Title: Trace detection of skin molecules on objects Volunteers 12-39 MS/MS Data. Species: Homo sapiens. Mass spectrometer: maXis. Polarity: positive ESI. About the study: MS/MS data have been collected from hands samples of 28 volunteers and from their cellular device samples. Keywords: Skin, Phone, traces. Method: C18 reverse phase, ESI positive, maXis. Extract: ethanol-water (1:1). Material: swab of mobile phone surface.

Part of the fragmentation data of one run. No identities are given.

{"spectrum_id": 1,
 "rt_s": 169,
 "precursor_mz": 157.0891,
 "data": {"82.9600": 52, "83.0857": 88, "87.0780": 29, "99.0535": 70, "111.0814": 72, "113.1075": 35, "116.9794": 57, "125.0009": 47, "126.0011": 64, "133.9742": 43, "138.9874": 17, "139.0756": 100, "139.1093": 46, "145.9823": 17, "155.0547": 39}}

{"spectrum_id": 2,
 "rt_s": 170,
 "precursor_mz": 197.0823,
 "data": {"121.0616": 10, "137.0973": 18, "153.0727": 12, "154.1227": 5, "156.9528": 10, "174.9724": 16, "175.0656": 13, "176.0115": 29, "197.0793": 100}}

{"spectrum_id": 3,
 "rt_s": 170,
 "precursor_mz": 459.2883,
 "data": {"87.0443": 14, "88.0457": 12, "89.0615": 37, "102.8627": 9, "117.0884": 10, "131.0715": 10, "133.0857": 69, "134.0850": 11, "175.0981": 10, "176.8753": 11, "177.1120": 21, "177.1372": 10, "178.1181": 12, "181.0198": 14, "181.0546": 10, "192.0703": 10, "219.1416": 11, "221.1356": 18, "223.1302": 10, "231.0569": 10, "239.0845": 9, "241.1013": 11, "283.2031": 11, "287.0745": 11, "309.1765": 10, "311.0532": 9, "328.2094": 9, "340.0886": 9, "374.2565": 10, "377.1898": 9, "397.9885": 12, "408.0969": 10, "415.2622": 19, "433.0529": 9, "457.3492": 12, "459.2831": 100}}

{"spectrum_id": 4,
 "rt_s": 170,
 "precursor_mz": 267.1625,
 "data": {"85.0634": 13, "89.0581": 12, "95.0813": 14, "99.1237": 12, "109.1020": 16, "118.0912": 20, "127.0750": 12, "128.0610": 11, "133.0780": 12, "146.0641": 12, "147.0753": 13, "157.0629": 16, "163.1155": 13, "165.0464": 14, "169.0798": 14, "171.0819": 18, "173.0507": 11, "176.8092": 14, "181.0573": 13, "182.0433": 14, "186.0658": 15, "187.0686": 28, "198.0246": 11, "204.0812": 17, "205.0197": 11, "213.1222": 11, "216.0720": 17, "217.0830": 11, "219.1063": 13, "227.1350": 12, "231.0932": 16, "245.0776": 13, "247.0303": 15, "249.1134": 100, "250.1193": 14, "257.1095": 19}}

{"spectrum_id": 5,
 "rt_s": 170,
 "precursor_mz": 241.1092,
 "data": {"80.9456": 98, "99.0465": 69, "115.9722": 54, "121.0594": 56, "141.1646": 65, "143.9973": 65, "167.0631": 87, "169.0636": 80, "181.0936": 67, "182.1104": 56, "183.0912": 93, "187.0409": 85, "193.0527": 70, "199.9714": 17, "207.1236": 100, "209.1606": 85, "217.0858": 72, "222.0864": 61, "222.1487": 83, "225.1135": 24, "238.7802": 43}}

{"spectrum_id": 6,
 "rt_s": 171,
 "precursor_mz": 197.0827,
 "data": {"129.0169": 66, "135.1460": 18, "151.1010": 65, "156.9847": 74, "157.1069": 55, "166.0621": 90, "170.0087": 45, "170.1228": 45, "173.0141": 55, "173.9806": 74, "174.9802": 79, "176.0035": 69, "183.1315": 82, "185.0472": 100, "187.1006": 60, "188.9658": 45}}

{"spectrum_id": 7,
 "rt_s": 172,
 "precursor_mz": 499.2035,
 "data": {"95.0464": 49, "137.0565": 51, "151.0007": 55, "171.1515": 55, "177.1189": 44, "194.1196": 73, "217.0945": 49, "221.1420": 47, "241.1675": 49, "249.1068": 48, "255.1170": 45, "255.1376": 55, "257.1364": 49, "266.1393": 53, "267.1492": 76, "273.1107": 48, "275.0927": 48, "280.1189": 53, "283.0989": 48, "303.1218": 48, "309.1830": 47, "315.0613": 55, "317.1042": 44, "326.2093": 49, "385.7890": 44, "387.1220": 46, "395.6591": 54, "398.1154": 67, "413.1701": 52, "417.1775": 60, "455.1826": 45, "466.2505": 45, "491.2676": 45, "496.2427": 67, "497.2293": 100, "497.4001": 55}}

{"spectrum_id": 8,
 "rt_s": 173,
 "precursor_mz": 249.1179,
 "data": {"111.0758": 17, "125.1299": 11, "131.0805": 8, "132.0637": 10, "139.0789": 19, "146.0712": 14, "148.0463": 10, "149.0278": 12, "157.0628": 16, "168.0257": 10, "171.9824": 13, "173.0585": 9, "175.0892": 14, "185.0553": 10, "187.0754": 11, "188.0320": 11, "189.0863": 13, "195.1026": 10, "203.0668": 10, "204.0725": 11, "205.0885": 7, "206.1287": 11, "210.8983": 14, "213.1163": 8, "218.0947": 9, "221.1242": 8, "222.1011": 14, "227.1005": 16, "228.1010": 11, "231.1120": 14, "232.1069": 12, "237.0807": 12, "238.2518": 11, "240.0724": 12, "249.1141": 100}}

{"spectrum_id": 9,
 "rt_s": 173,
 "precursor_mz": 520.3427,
 "data": {"87.0391": 14, "89.0618": 16, "133.0882": 37, "170.9824": 16, "177.1094": 21, "180.0845": 15, "204.0271": 19, "219.1179": 14, "220.1052": 16, "221.1321": 15, "237.1205": 16, "239.0905": 17, "249.1224": 15, "251.1416": 16, "265.1447": 14, "267.1329": 15, "267.1566": 17, "278.2946": 16, "279.1213": 18, "283.1692": 14, "321.1432": 14, "391.1114": 15, "392.1228": 16, "430.1524": 15, "433.6943": 24, "435.6595": 14, "441.1389": 15, "445.1200": 16, "475.1682": 15, "498.4800": 15, "499.0157": 20, "503.3033": 55, "504.3093": 35, "510.1742": 15, "517.0289": 15, "520.3371": 100}}

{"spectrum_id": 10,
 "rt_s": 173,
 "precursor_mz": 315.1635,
 "data": {"129.0553": 19, "133.0642": 28, "138.0279": 20, "140.0303": 26, "143.0538": 18, "143.0871": 23, "149.0715": 20, "151.0985": 23, "154.0214": 21, "161.1004": 20, "163.1028": 22, "167.0399": 19, "175.9639": 19, "177.0127": 24, "185.1202": 19, "187.1523": 19, "207.1021": 22, "211.0764": 50, "212.0739": 33, "219.1062": 23, "225.0875": 29, "229.0239": 20, "237.0995": 19, "241.0903": 25, "242.0845": 24, "257.0916": 28, "272.0862": 24, "275.0860": 19, "279.0449": 21, "279.1357": 100, "280.1418": 31, "295.0708": 19, "297.1486": 39, "299.1429": 18, "305.0968": 45, "313.2701": 18}}

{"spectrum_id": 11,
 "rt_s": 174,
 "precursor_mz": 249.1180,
 "data": {"126.0414": 46, "127.0301": 35, "133.0642": 26, "135.9425": 46, "136.0561": 42, "145.0204": 58, "157.0718": 44, "159.0822": 30, "161.1001": 22, "161.1632": 47, "169.0658": 42, "177.1213": 48, "191.0986": 73, "195.0860": 73, "201.0837": 43, "205.0823": 51, "207.1006": 78, "208.9506": 31, "209.9896": 54, "214.1074": 35, "215.1591": 25, "218.0948": 42, "219.1032": 33, "223.0505": 45, "227.0840": 56, "230.1403": 39, "231.1012": 65, "231.1353": 49, "233.0744": 41, "236.8052": 38, "249.1142": 100}}

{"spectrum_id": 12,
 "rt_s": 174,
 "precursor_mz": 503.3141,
 "data": {"87.0431": 18, "89.0610": 23, "97.0302": 16, "107.0676": 23, "133.0862": 100, "135.0929": 15, "163.0495": 21, "173.1449": 19, "176.9361": 19, "177.1101": 33, "178.1239": 25, "181.0438": 21, "183.0992": 19, "207.0749": 25, "207.0978": 23, "215.0570": 28, "219.0650": 17, "221.1456": 17, "261.1176": 18, "265.1653": 16, "267.1591": 33, "269.1323": 15, "283.1793": 16, "291.1149": 17, "292.1201": 16, "349.1066": 18, "350.1292": 20, "353.2020": 15, "383.8579": 18, "384.1814": 19, "405.0453": 16, "428.7266": 18, "443.2759": 16, "460.2838": 16, "500.1714": 32, "503.3098": 72}}

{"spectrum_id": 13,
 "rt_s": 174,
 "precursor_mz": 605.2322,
 "data": {"139.0367": 61, "203.1333": 56, "206.0859": 52, "231.1415": 60, "252.1448": 75, "261.1314": 51, "293.1542": 100, "305.1402": 48, "306.1728": 48, "307.1272": 57, "307.2141": 61, "307.2454": 60, "319.1152": 52, "325.1578": 49, "334.1297": 48, "367.2027": 51, "395.0067": 49, "397.1161": 63, "415.1474": 67, "444.1598": 61, "453.1273": 61, "455.1020": 49, "464.1916": 68, "484.5514": 64, "488.1476": 60, "499.1890": 55, "506.1085": 55, "511.8555": 51, "519.6912": 60, "552.0869": 57, "560.1105": 56, "562.1926": 61, "577.7502": 55, "582.7032": 68, "602.2161": 72, "603.7132": 60}}

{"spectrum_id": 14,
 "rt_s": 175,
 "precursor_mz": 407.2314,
 "data": {"130.0920": 51, "165.0616": 82, "177.0683": 72, "195.1193": 54, "227.1679": 70, "233.0744": 62, "235.0398": 48, "237.0715": 67, "247.0271": 75, "251.1164": 100, "255.0519": 54, "278.3212": 51, "279.0847": 51, "304.8693": 72, "307.1235": 61, "313.0238": 52, "313.0800": 62, "314.0766": 79, "316.0816": 56, "325.0968": 57, "329.0962": 66, "331.0688": 67, "339.1100": 87, "344.1159": 93, "345.9703": 66, "348.1783": 48, "348.2303": 64, "368.1225": 67, "369.0273": 98, "379.8942": 70, "381.0928": 87, "383.0908": 69, "386.1171": 52, "389.2142": 61, "404.1893": 52, "404.3212": 69}}

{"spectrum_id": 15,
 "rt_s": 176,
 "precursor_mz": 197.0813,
 "data": {"84.9589": 62, "94.9630": 36, "108.9649": 61, "113.9593": 49, "124.9942": 7, "138.9522": 19, "153.0480": 43, "160.9890": 68, "163.0189": 40, "170.0086": 52, "174.0671": 68, "174.9737": 54, "181.0143": 15, "187.0734": 58, "189.0286": 52, "197.0779": 100}}

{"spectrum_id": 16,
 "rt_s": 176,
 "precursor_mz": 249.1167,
 "data": {"96.0922": 66, "157.0844": 57, "160.0744": 71, "171.0370": 51, "187.0761": 76, "189.0614": 65, "191.1095": 100, "199.0724": 60, "203.0086": 85, "221.1064": 51, "225.0298": 71, "229.2828": 74, "230.0953": 69, "241.0871": 85, "246.1308": 29}}

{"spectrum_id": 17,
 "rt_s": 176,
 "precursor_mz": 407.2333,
 "data": {"113.0757": 75, "135.9818": 58, "151.0789": 62, "153.0431": 77, "176.0562": 75, "187.1169": 78, "205.0281": 42, "208.0805": 83, "209.0770": 69, "219.0237": 80, "221.0443": 100, "221.1153": 57, "231.0054": 83, "234.1746": 52, "253.1150": 42, "282.0859": 63, "290.7281": 28, "299.0982": 55, "305.0393": 46, "315.1947": 60, "322.6988": 38, "339.1501": 43, "345.0424": 46, "348.1188": 83, "354.1480": 91, "357.2534": 77, "363.0729": 71, "365.1637": 49, "367.0624": 83, "367.1081": 45, "378.1673": 65, "387.1024": 54, "388.2966": 42, "390.1523": 66, "393.8060": 38, "405.2253": 43}}

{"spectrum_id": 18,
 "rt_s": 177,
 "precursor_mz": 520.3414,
 "data": {"83.0197": 13, "89.0580": 23, "117.0948": 12, "131.1010": 10, "133.0863": 56, "149.0957": 10, "175.0982": 13, "177.1081": 51, "189.0942": 11, "201.9445": 12, "219.0985": 19, "219.1253": 11, "229.7647": 11, "236.0742": 11, "236.1262": 12, "241.0932": 11, "256.0435": 10, "263.1338": 11, "265.1429": 10, "283.1690": 11, "307.1546": 10, "307.2278": 12, "327.2090": 11, "369.1760": 13, "376.1088": 15, "380.1149": 16, "415.2527": 12, "415.2758": 11, "498.4822": 30, "498.4954": 28, "503.3075": 81, "504.3067": 31, "505.2992": 26, "506.6809": 12, "507.4940": 12, "520.3340": 100}}

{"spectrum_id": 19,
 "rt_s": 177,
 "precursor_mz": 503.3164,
 "data": {"89.0596": 44, "107.0675": 56, "131.0691": 44, "132.0704": 42, "133.0862": 92, "177.1157": 92, "219.1325": 92, "221.1373": 86, "239.1396": 48, "261.1665": 62, "275.1254": 44, "283.1422": 47, "283.1757": 78, "292.1029": 49, "299.1428": 38, "307.1999": 48, "311.1265": 41, "314.9052": 38, "321.1217": 39, "342.0089": 43, "342.8884": 48, "369.7991": 40, "371.2698": 40, "398.2500": 39, "409.1007": 48, "415.2675": 50, "417.1691": 39, "431.1756": 46, "441.2891": 49, "457.1700": 53, "457.1998": 46, "459.3070": 54, "459.3369": 100, "460.0403": 45, "462.8341": 40, "500.2054": 63}}

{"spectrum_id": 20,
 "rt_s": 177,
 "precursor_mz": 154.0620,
 "data": {"113.9613": 23, "125.0052": 22, "127.0322": 20, "128.0406": 28, "134.0524": 29, "136.9412": 22, "137.1344": 25, "140.0420": 26, "141.0534": 33, "151.0739": 33, "154.0597": 100}}

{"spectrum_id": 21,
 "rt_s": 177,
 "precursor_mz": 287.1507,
 "data": {"75.0404": 38, "85.1019": 39, "105.0712": 51, "113.1011": 33, "141.0982": 47, "143.1125": 55, "145.0419": 44, "147.0775": 41, "153.0234": 43, "155.1066": 32, "158.0628": 52, "159.1121": 42, "164.9926": 41, "165.1280": 41, "181.0624": 39, "197.1187": 34, "203.1077": 36, "205.0537": 38, "226.2844": 33, "227.1258": 36, "227.9627": 42, "235.0846": 35, "235.1372": 45, "250.0962": 46, "253.1434": 36, "260.1071": 33, "266.0858": 42, "267.1669": 58, "268.0957": 47, "268.1803": 36, "272.1910": 56, "276.0366": 41, "276.0729": 44, "285.1283": 100, "285.1795": 36, "285.2414": 73}}

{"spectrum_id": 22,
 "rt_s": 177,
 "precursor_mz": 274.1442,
 "data": {"98.9574": 29, "107.0593": 22, "133.0871": 21, "155.1017": 7, "190.9555": 21, "193.1160": 19, "193.1575": 15, "207.0948": 24, "213.0261": 21, "232.1037": 15, "235.9398": 16, "250.9209": 16, "251.9583": 18, "253.0580": 14, "255.1787": 14, "257.0947": 24, "264.1154": 18, "274.1418": 100}}

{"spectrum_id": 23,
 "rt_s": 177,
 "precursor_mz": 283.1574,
 "data": {"83.0886": 55, "95.0463": 57, "95.0909": 53, "99.1236": 68, "108.1257": 71, "109.1019": 51, "113.0609": 48, "123.0409": 49, "125.0586": 47, "143.1133": 63, "144.0640": 48, "147.0823": 54, "153.0947": 51, "155.1809": 46, "163.9698": 59, "175.1444": 48, "188.1110": 59, "191.9323": 56, "195.0803": 54, "198.1419": 51, "209.1834": 66, "215.0627": 60, "219.1384": 51, "224.1357": 49, "225.1163": 55, "233.2595": 47, "239.2964": 63, "246.1151": 47, "246.1463": 47, "247.1562": 57, "253.0801": 67, "265.1433": 70, "266.1164": 52, "270.0594": 57, "272.0565": 54, "283.1553": 100}}

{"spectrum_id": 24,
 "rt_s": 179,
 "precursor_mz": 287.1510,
 "data": {"89.0622": 25, "91.9143": 19, "93.0675": 23, "99.0404": 19, "122.0963": 26, "135.1181": 24, "142.1323": 21, "143.1227": 27, "144.0830": 19, "177.1083": 21, "182.1584": 22, "183.1582": 26, "197.0572": 19, "197.1158": 21, "199.9345": 28, "207.9483": 31, "222.1157": 20, "229.0959": 20, "232.9345": 19, "245.0056": 21, "245.0803": 21, "246.0151": 29, "254.0775": 21, "258.0852": 31, "263.1401": 21, "264.0549": 24, "266.0838": 24, "267.0643": 23, "267.0986": 35, "269.1254": 21, "271.1748": 19, "277.0516": 21, "277.0748": 25, "280.9279": 20, "285.1289": 100, "285.3065": 22}}

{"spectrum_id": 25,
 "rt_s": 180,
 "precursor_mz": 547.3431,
 "data": {"89.0586": 85, "131.0691": 57, "133.0859": 99, "134.0961": 36, "167.0784": 34, "177.1128": 100, "178.1097": 31, "206.0487": 35, "221.1350": 77, "225.1611": 31, "236.0926": 32, "249.0972": 40, "261.0863": 28, "263.1500": 30, "265.0891": 39, "265.1668": 34, "279.1326": 28, "285.1328": 58, "310.1627": 28, "314.1223": 39, "319.1577": 30, "323.1490": 29, "324.1830": 30, "325.0751": 30, "333.1380": 36, "337.1681": 30, "384.3839": 47, "388.1359": 38, "397.2546": 40, "416.2477": 28, "450.1392": 29, "498.5048": 30, "526.9867": 32, "530.2341": 35, "544.6590": 32, "545.1933": 49}}

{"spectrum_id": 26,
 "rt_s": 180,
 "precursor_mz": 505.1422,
 "data": {"89.0647": 61, "93.0733": 54, "106.0945": 48, "133.1101": 56, "162.0428": 42, "163.0418": 53, "171.0109": 43, "177.1064": 56, "178.1097": 45, "195.1788": 50, "209.1588": 93, "221.1389": 50, "226.9700": 62, "237.0010": 42, "251.1163": 51, "261.0766": 42, "267.1553": 42, "297.2439": 51, "307.1477": 44, "328.0939": 58, "329.1609": 45, "334.0750": 51, "369.2029": 44, "394.1217": 63, "405.1132": 45, "415.0638": 42, "429.1094": 45, "441.1179": 49, "481.1690": 43, "485.2299": 42, "485.2650": 50, "489.2200": 47, "493.1203": 43, "498.1541": 47, "503.1582": 44, "503.2910": 100}}

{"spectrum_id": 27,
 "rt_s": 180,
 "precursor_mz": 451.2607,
 "data": {"84.9552": 61, "137.0623": 62, "138.1026": 52, "151.0387": 100, "175.0787": 67, "177.0762": 65, "178.0779": 65, "181.0036": 49, "181.0482": 47, "182.0190": 67, "182.0592": 58, "183.0561": 47, "188.0402": 47, "209.0885": 58, "209.1752": 49, "211.1293": 48, "233.0561": 64, "237.0255": 63, "251.0911": 64, "251.8952": 52, "258.0746": 62, "259.0659": 57, "273.1040": 58, "298.1394": 57, "313.0131": 48, "318.0857": 61, "341.2408": 58, "373.1913": 65, "411.4861": 68, "417.0514": 65, "421.1673": 53, "432.2418": 62, "449.1098": 85, "449.1368": 61, "449.1677": 64, "449.2010": 57}}

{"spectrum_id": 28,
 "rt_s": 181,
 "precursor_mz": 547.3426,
 "data": {"87.0391": 29, "89.0607": 30, "111.8863": 40, "115.1214": 32, "115.8565": 25, "117.0927": 33, "121.1010": 35, "131.0692": 28, "133.0873": 53, "158.9944": 27, "177.1118": 100, "178.1152": 26, "194.8251": 25, "248.1160": 25, "263.1212": 31, "265.1564": 36, "265.1800": 39, "266.1751": 27, "275.0894": 29, "281.1561": 28, "285.1337": 47, "286.1386": 27, "305.1439": 33, "306.1207": 29, "307.1201": 28, "307.1793": 35, "309.1882": 33, "310.9655": 33, "317.0052": 25, "321.2254": 33, "335.1885": 28, "415.2668": 32, "425.6565": 28, "459.0732": 34, "503.3030": 35, "545.2046": 51}}

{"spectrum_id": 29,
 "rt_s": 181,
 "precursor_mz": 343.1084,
 "data": {"97.0274": 20, "101.0555": 20, "140.0468": 15, "141.0559": 15, "153.0506": 26, "156.0667": 18, "163.0800": 17, "164.9314": 18, "177.0578": 16, "181.0492": 100, "181.0813": 19, "182.0549": 17, "182.0889": 20, "184.1313": 18, "193.0499": 24, "210.0560": 21, "213.1686": 24, "221.0770": 15, "225.1076": 19, "237.0931": 16, "253.1658": 21, "255.0583": 16, "259.0757": 18, "267.0648": 15, "272.0700": 25, "283.1704": 21, "284.1523": 18, "285.1270": 21, "294.1358": 20, "296.1309": 16, "325.0851": 37, "327.2195": 16, "341.0831": 15, "341.1579": 20, "341.1879": 27, "341.2668": 19}}

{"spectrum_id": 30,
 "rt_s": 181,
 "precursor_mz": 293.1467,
 "data": {"89.0600": 58, "107.0491": 73, "139.1165": 55, "148.9915": 73, "151.0766": 48, "166.0906": 69, "173.1161": 69, "174.0830": 73, "178.0542": 59, "180.1540": 52, "182.0487": 49, "188.1003": 89, "189.0479": 58, "209.0456": 76, "209.1548": 51, "213.9795": 61, "215.9387": 61, "218.0692": 82, "218.1595": 89, "244.8970": 59, "247.0849": 80, "248.8151": 51, "249.0880": 68, "249.1665": 52, "251.1929": 49, "252.9665": 65, "265.0667": 56, "269.0672": 62, "271.1261": 68, "273.9132": 69, "275.1752": 69, "277.1183": 54, "282.8983": 54, "285.1606": 76, "291.1150": 100, "291.2066": 56}}
